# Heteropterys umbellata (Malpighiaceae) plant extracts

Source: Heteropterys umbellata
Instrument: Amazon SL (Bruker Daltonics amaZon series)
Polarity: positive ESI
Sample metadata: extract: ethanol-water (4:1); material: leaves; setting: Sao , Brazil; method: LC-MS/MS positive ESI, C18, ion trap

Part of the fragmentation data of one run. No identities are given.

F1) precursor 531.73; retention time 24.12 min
#m/z	Intensity
179.07	0.175
187.19	1.000
195.20	0.216
230.82	0.212
239.33	0.119
250.83	0.367
265.19	0.199
275.19	0.173
283.20	0.321
293.20	0.273
320.20	0.744
322.71	0.900
342.20	0.532
345.20	0.273
443.32	0.216
452.95	0.373
459.20	0.321
487.07	0.576

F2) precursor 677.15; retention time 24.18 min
#m/z	Intensity
197.02	0.445
197.97	0.467
209.13	0.726
211.10	0.441
253.03	0.598
255.09	1.000
267.05	0.485
271.00	0.508
305.07	0.461
313.11	0.452
355.20	0.456
358.11	0.862
361.07	0.470
371.13	0.671
381.07	0.446
459.23	0.546
555.45	0.430
603.43	0.522

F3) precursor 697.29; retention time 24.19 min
#m/z	Intensity
238.99	0.644
253.09	0.485
255.07	0.413
293.01	0.439
326.99	0.374
333.13	0.428
340.29	0.406
342.07	0.472
359.14	0.548
427.21	0.441
434.95	0.435
493.14	0.420
525.20	0.446
549.28	1.000
553.20	0.648
567.29	0.588
593.20	0.431
650.82	0.488

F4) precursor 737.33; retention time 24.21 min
#m/z	Intensity
261.15	0.465
269.20	0.472
271.07	0.442
296.20	0.525
311.07	0.432
312.96	0.468
325.20	1.000
327.14	0.737
329.12	0.979
367.30	0.992
415.16	0.928
419.08	0.468
427.29	0.482
441.12	0.450
547.30	0.663
597.43	0.450
641.20	0.433
702.21	0.689

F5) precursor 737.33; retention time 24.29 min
#m/z	Intensity
248.95	0.452
251.09	0.596
255.07	1.000
269.01	0.460
285.07	0.508
295.14	0.934
297.10	0.596
333.10	0.861
345.10	0.932
351.18	0.430
359.22	0.719
382.07	0.835
457.22	0.639
461.18	0.430
505.30	0.583
531.24	0.638
648.27	0.579
705.33	0.438

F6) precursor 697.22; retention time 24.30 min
#m/z	Intensity
196.98	0.709
214.96	0.490
248.97	0.445
255.15	0.717
257.20	0.449
296.20	0.634
297.25	0.462
305.31	0.440
325.32	0.531
387.04	0.737
402.07	0.560
403.13	0.456
414.20	0.442
417.20	0.543
419.19	1.000
565.41	0.858
576.98	0.925
616.20	0.497

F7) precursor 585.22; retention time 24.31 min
#m/z	Intensity
181.10	0.403
237.07	0.565
267.09	0.427
279.07	0.544
281.15	0.524
283.18	0.740
285.11	0.487
299.15	0.660
333.07	0.588
353.03	0.447
362.05	0.547
397.16	0.478
438.20	0.606
440.20	0.896
481.20	0.769
482.12	0.555
497.35	1.000
567.17	0.972

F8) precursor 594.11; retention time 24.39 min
#m/z	Intensity
181.09	0.325
195.07	0.454
222.94	0.371
228.19	0.477
241.73	0.642
242.10	0.350
255.08	1.000
271.20	0.664
327.13	0.428
329.17	0.501
338.95	0.496
367.31	0.331
389.20	0.519
473.24	0.349
477.31	0.564
506.41	0.383
557.57	0.416
576.32	0.550

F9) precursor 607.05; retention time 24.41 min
#m/z	Intensity
197.00	0.560
211.05	0.899
251.11	0.447
253.12	0.456
255.04	0.499
270.98	0.686
295.18	0.402
309.23	0.403
313.20	0.375
325.10	0.365
329.10	0.430
385.19	1.000
400.32	0.336
443.14	0.449
477.18	0.479
573.20	0.332
589.30	0.406
598.82	0.333

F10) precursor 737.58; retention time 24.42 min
#m/z	Intensity
255.14	0.576
269.13	0.515
285.07	0.599
311.15	0.465
329.14	0.727
403.30	0.535
415.13	0.623
427.07	0.498
459.38	0.567
477.18	0.510
489.06	0.495
510.96	0.792
531.22	0.511
533.24	1.000
578.55	0.630
649.47	0.644
691.32	0.582
727.71	0.492

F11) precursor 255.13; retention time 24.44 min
#m/z	Intensity
138.16	0.041
181.07	0.197
220.95	0.400
221.30	0.042
223.07	1.000
223.47	0.120

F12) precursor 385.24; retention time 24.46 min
#m/z	Intensity
235.70	0.505
236.09	0.064
236.94	0.287
237.30	0.027
253.07	0.110
255.07	0.296
255.46	0.038
311.21	1.000
311.50	0.202
311.80	0.039
326.07	0.060
327.07	0.654
327.46	0.080
